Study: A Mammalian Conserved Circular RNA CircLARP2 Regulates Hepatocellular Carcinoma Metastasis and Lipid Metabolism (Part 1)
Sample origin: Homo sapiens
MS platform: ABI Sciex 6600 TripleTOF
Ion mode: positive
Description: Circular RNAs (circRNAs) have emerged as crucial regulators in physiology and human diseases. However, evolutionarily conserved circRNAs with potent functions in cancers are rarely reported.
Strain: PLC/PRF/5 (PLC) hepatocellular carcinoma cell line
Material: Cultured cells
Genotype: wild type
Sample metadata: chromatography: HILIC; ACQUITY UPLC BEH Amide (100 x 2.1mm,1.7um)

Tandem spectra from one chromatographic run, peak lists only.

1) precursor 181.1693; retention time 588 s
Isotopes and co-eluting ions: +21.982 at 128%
strong (>30%): 54.9850 98.9800 93.0719 181.1665 95.0631 124.0997

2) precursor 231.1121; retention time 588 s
strong (>30%): 213.1028 213.1130 231.1116 112.1065 133.1051 173.0860 213.0905

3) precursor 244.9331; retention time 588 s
strong (>30%): 67.0546 95.0905 87.0386 107.0495 115.0325 156.0035 171.0895 186.9043

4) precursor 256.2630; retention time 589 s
strong (>30%): 256.2594 45.0342 57.0728 69.0659 88.0773 102.0909 55.0506 71.0856 81.0732 89.0586 93.0746 97.1030 100.0692 107.0801 144.1348

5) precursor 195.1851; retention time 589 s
strong (>30%): 195.1857 45.0323
medium (5-30%): 46.0622 91.0589 94.0369 96.0672 138.1188 139.1264 149.0328 152.1228

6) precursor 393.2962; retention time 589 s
strong (>30%): 89.0573

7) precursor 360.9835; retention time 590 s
strong (>30%): 116.0476 88.0220 72.0784 124.9292 126.0515 129.0111 157.1165 185.0780 324.8836 344.2697

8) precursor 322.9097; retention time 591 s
strong (>30%): 59.0483 59.0591 304.8903 81.0682 98.9828 112.0782 113.0921 164.9316 263.2029 304.8486 304.8707

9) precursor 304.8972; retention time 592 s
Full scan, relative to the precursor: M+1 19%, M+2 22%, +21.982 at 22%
strong (>30%): 59.0645 69.0719 112.1229 164.9209 286.9704

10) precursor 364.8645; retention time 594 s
strong (>30%): 328.9235 328.9515 88.9778 89.0534 95.0878 116.0431 244.9420 248.0395 304.8879

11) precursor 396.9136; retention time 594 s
strong (>30%): 59.0580

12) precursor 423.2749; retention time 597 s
strong (>30%): 89.0600 45.0333 363.8613 59.0591 88.9818 89.0521 89.0667 133.0793 155.1011 177.1118 298.9669 320.8616 328.9338 344.8465 386.8362 386.8694 405.1538

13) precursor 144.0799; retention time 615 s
strong (>30%): 144.0794 127.0555
medium (5-30%): 41.0373 79.0566 81.0658 91.0564 115.0568 128.0427 43.0148 43.0231 44.0495 45.0352 55.0570 57.0697 67.9321 68.0631 72.0809 84.0418 89.0336 98.0596 103.0531 113.0280 115.0448 117.0733 129.0448 129.0623 142.0558 142.0658

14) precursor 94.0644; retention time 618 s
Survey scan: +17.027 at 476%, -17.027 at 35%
strong (>30%): 94.0671 78.0354 79.0391 77.0356
medium (5-30%): 42.0316 51.0245 53.0385 67.0559 77.0418

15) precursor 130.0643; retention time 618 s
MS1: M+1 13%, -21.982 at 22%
strong (>30%): 130.0668 103.0560
medium (5-30%): 77.0381 70.0635 70.0705 72.0403 41.0382 44.0458 45.0305 51.0215 71.0621 128.0475 128.0570

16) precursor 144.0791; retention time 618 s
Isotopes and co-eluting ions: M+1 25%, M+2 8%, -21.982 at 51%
strong (>30%): 144.0778 70.0670 77.0331 102.9006 115.0508 115.0599 128.0395 142.0524 142.0675

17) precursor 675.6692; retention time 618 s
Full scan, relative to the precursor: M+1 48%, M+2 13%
strong (>30%): 338.3253
medium (5-30%): 338.3589

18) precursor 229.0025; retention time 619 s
strong (>30%): 55.0570 127.9553 57.0347 67.0513 83.0887 95.0866 41.0382 57.0719 68.0562 69.0684 81.0646 93.0721 96.0868 99.0054 99.0152 110.1086 155.0838
medium (5-30%): 42.0316 43.0158 43.0554 69.0731 71.0479 79.0516 82.0748 83.0452 84.0895 95.0441 106.0779 108.9526 123.1001 124.1219 128.9555 133.0795 133.0989 137.1202 145.0832

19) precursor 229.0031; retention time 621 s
strong (>30%): 67.0570 95.0810 127.9552 41.0400 55.0539 81.0746 99.0067 126.9716 43.0148 57.0718 69.0672 82.0747 84.0908 85.9475 95.0892 96.0853 109.1037 110.0967 127.9520 145.0898 171.1192
medium (5-30%): 43.0563 46.0632 67.9333 68.0561 69.0754 71.0502 71.0846 80.0517 81.0455 109.0758 127.9711 141.0660 146.9305 155.0872 158.0587

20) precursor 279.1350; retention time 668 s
strong (>30%): 149.0210
medium (5-30%): 201.0504 57.0718
weak (<5%): 121.0243
